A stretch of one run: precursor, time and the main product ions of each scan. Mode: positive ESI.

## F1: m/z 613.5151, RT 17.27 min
1) 329.2425 100
2) 330.2463 18

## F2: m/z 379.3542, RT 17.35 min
1) 211.1667 5
2) 267.2294 26
3) 268.2300 6
4) 295.2603 6
5) 323.2923 44
6) 324.2932 8
7) 351.3215 7
8) 379.3535 100

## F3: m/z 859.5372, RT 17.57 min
1) 617.3150 7
2) 645.3456 3
3) 859.5363 100

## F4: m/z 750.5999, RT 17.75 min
1) 189.0155 3
2) 301.1405 12
3) 302.1445 2
4) 360.3237 2
5) 413.2661 100
6) 414.2701 24
7) 415.2748 4

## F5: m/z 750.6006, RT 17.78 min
1) 189.0161 3
2) 301.1411 12
3) 360.3240 3
4) 413.2658 100
5) 414.2694 23
6) 415.2732 3

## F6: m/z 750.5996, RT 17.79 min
1) 171.0053 2
2) 189.0161 3
3) 301.1407 11
4) 302.1445 2
5) 360.3234 2
6) 413.2664 100
7) 414.2696 23
8) 415.2721 3

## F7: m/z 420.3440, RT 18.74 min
1) 114.0909 5
2) 122.0573 15
3) 149.0226 13
4) 420.3451 100

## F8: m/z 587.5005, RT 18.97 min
1) 587.4114 4
2) 587.4999 100

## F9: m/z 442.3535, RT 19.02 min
1) 86.0959 1
2) 91.0537 100
3) 92.0568 7
4) 196.1441 2
5) 198.1590 2
6) 223.1556 1
7) 294.2298 1
8) 350.2927 9
9) 351.2944 2
10) 442.3535 46

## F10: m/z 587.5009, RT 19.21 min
1) 587.4105 12
2) 587.4989 100

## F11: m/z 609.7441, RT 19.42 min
1) 200.9523 14
2) 327.2267 7
3) 336.9256 3
4) 609.7450 100

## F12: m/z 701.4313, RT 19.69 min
1) 119.0843 3
2) 226.9516 4
3) 701.4274 100

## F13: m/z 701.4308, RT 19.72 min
1) 226.9499 3
2) 701.4282 100

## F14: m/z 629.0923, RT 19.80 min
1) 628.7587 94
2) 629.0941 100
3) 629.4274 65

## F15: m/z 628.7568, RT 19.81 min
1) 627.3215 4
2) 628.7584 100
3) 629.0925 97

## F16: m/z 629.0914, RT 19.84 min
1) 628.7573 91
2) 629.0925 100
3) 629.4268 61

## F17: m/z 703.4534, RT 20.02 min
1) 226.9516 5
2) 703.4543 100

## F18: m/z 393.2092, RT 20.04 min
1) 144.1378 5
2) 172.1688 5
3) 393.2092 100

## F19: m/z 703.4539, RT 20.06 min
1) 226.9511 1
2) 703.4523 100

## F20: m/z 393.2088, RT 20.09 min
1) 144.1375 6
2) 393.2090 100

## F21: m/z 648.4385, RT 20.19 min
1) 648.1047 88
2) 648.4395 100
3) 648.7743 63

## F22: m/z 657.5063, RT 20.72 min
1) 319.2229 11
2) 375.2511 5
3) 657.5043 100

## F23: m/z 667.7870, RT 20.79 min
1) 666.7808 5
2) 667.4516 87
3) 667.7865 100
4) 668.1199 62

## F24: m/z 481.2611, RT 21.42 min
1) 256.2622 6
2) 481.2622 100

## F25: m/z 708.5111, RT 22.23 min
1) 383.1422 5
2) 439.2051 23
3) 440.2080 7
4) 495.2664 100
5) 496.2697 33
6) 497.2739 5
7) 551.3290 47
8) 552.3309 20
9) 607.3917 14
10) 608.3989 7
11) 663.4526 65
12) 664.4550 27
13) 665.4595 7
14) 706.1461 22
15) 706.4815 34
16) 706.8149 20
17) 708.5110 98

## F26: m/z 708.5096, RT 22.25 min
1) 383.1399 3
2) 439.2044 24
3) 440.2082 5
4) 495.2657 100
5) 496.2698 29
6) 497.2711 4
7) 551.3284 46
8) 552.3316 16
9) 553.3348 3
10) 607.3919 15
11) 608.3966 5
12) 663.4541 61
13) 664.4566 22
14) 665.4619 6
15) 706.1477 12
16) 706.4841 12
17) 706.8176 10
18) 708.5109 84

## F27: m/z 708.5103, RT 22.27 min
1) 383.1409 4
2) 439.2038 24
3) 440.2070 6
4) 495.2669 100
5) 496.2704 31
6) 497.2728 5
7) 551.3291 46
8) 552.3327 15
9) 553.3337 3
10) 607.3925 13
11) 608.3954 7
12) 663.4531 66
13) 664.4569 27
14) 665.4606 6
15) 706.1488 9
16) 706.4811 13
17) 706.8160 9
18) 708.5114 90

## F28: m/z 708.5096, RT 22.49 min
1) 383.1407 3
2) 439.2032 28
3) 440.2084 6
4) 495.2654 96
5) 496.2695 28
6) 497.2713 4
7) 551.3286 48
8) 552.3319 19
9) 553.3344 4
10) 607.3910 14
11) 608.3936 5
12) 663.4517 67
13) 664.4550 30
14) 665.4611 5
15) 706.1469 3
16) 706.4806 5
17) 706.8157 3
18) 708.5090 100

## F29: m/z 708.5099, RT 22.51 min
1) 383.1428 4
2) 439.2035 26
3) 440.2067 6
4) 495.2662 94
5) 496.2699 28
6) 497.2748 5
7) 551.3289 53
8) 552.3333 20
9) 607.3912 15
10) 608.3934 8
11) 663.4532 66
12) 664.4570 27
13) 665.4590 5
14) 706.1492 4
15) 706.4819 5
16) 706.8170 3
17) 708.5105 100

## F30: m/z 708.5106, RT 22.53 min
1) 200.9509 3
2) 383.1404 5
3) 439.2032 21
4) 495.2661 92
5) 496.2689 27
6) 551.3292 45
7) 552.3302 17
8) 607.3893 13
9) 663.4536 69
10) 664.4566 28
11) 665.4633 6
12) 706.1466 4
13) 708.5104 100

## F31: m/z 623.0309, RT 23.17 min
1) 393.9702 29
2) 413.9769 21
3) 415.9712 20
4) 475.9977 26
5) 477.9905 41
6) 540.0056 88
7) 623.0323 100

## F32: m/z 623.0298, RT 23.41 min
1) 269.9355 14
2) 289.9439 12
3) 331.9553 26
4) 351.9604 16
5) 393.9708 52
6) 413.9759 27
7) 455.9889 25
8) 475.9941 27
9) 477.9889 36
10) 540.0033 74
11) 558.0176 29
12) 623.0307 100

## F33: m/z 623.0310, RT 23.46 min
1) 125.9913 11
2) 269.9387 14
3) 287.9457 10
4) 289.9439 15
5) 331.9539 21
6) 351.9607 20
7) 393.9707 31
8) 413.9803 16
9) 415.9703 15
10) 455.9867 25
11) 475.9932 34
12) 477.9874 43
13) 540.0073 74
14) 558.0169 33
15) 623.0322 100

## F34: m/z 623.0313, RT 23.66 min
1) 125.9911 16
2) 269.9361 15
3) 287.9482 10
4) 289.9444 18
5) 290.9273 13
6) 291.9388 12
7) 311.9463 9
8) 331.9541 34
9) 351.9594 23
10) 353.9560 11
11) 373.9650 14
12) 393.9706 64
13) 413.9792 21
14) 415.9711 22
15) 455.9876 42
16) 457.9868 15
17) 475.9928 34
18) 477.9898 47
19) 540.0063 93
20) 541.0085 13
21) 558.0174 32
22) 623.0312 100

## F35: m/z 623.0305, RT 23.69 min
1) 125.9908 12
2) 269.9381 11
3) 329.9585 12
4) 331.9547 21
5) 351.9628 14
6) 393.9709 38
7) 413.9797 23
8) 415.9732 20
9) 455.9873 29
10) 475.9926 23
11) 477.9902 45
12) 540.0066 83
13) 558.0164 27
14) 623.0316 100

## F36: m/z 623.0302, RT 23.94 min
1) 125.9910 11
2) 289.9425 16
3) 291.9389 9
4) 331.9525 25
5) 351.9598 18
6) 393.9706 32
7) 413.9773 22
8) 415.9701 17
9) 455.9868 19
10) 475.9939 26
11) 477.9905 29
12) 540.0063 68
13) 558.0177 27
14) 623.0317 100

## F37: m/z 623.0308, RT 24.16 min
1) 331.9562 34
2) 351.9587 21
3) 393.9702 48
4) 455.9882 24
5) 477.9882 41
6) 540.0064 70
7) 558.0186 21
8) 623.0302 100

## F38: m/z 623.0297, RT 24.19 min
1) 125.9911 18
2) 289.9428 20
3) 331.9525 27
4) 351.9607 21
5) 393.9709 39
6) 413.9757 22
7) 415.9717 28
8) 455.9873 28
9) 477.9915 45
10) 540.0076 66
11) 623.0331 100

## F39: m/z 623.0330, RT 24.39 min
1) 289.9424 22
2) 331.9539 29
3) 393.9703 35
4) 413.9759 26
5) 455.9862 35
6) 475.9939 29
7) 477.9898 32
8) 540.0049 78
9) 558.0182 32
10) 623.0301 100

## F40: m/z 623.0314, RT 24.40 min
1) 289.9430 27
2) 351.9604 24
3) 393.9703 61
4) 413.9769 44
5) 415.9770 30
6) 455.9866 45
7) 475.9955 49
8) 477.9899 59
9) 540.0069 89
10) 558.0208 39
11) 623.0305 100

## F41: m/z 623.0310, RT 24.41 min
1) 331.9531 15
2) 351.9630 20
3) 393.9711 47
4) 413.9767 16
5) 415.9753 24
6) 455.9859 22
7) 475.9958 28
8) 477.9901 31
9) 540.0059 67
10) 558.0178 26
11) 623.0319 100

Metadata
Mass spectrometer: impact II
Sample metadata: run type: blank; method: positive mode, impact II
Title: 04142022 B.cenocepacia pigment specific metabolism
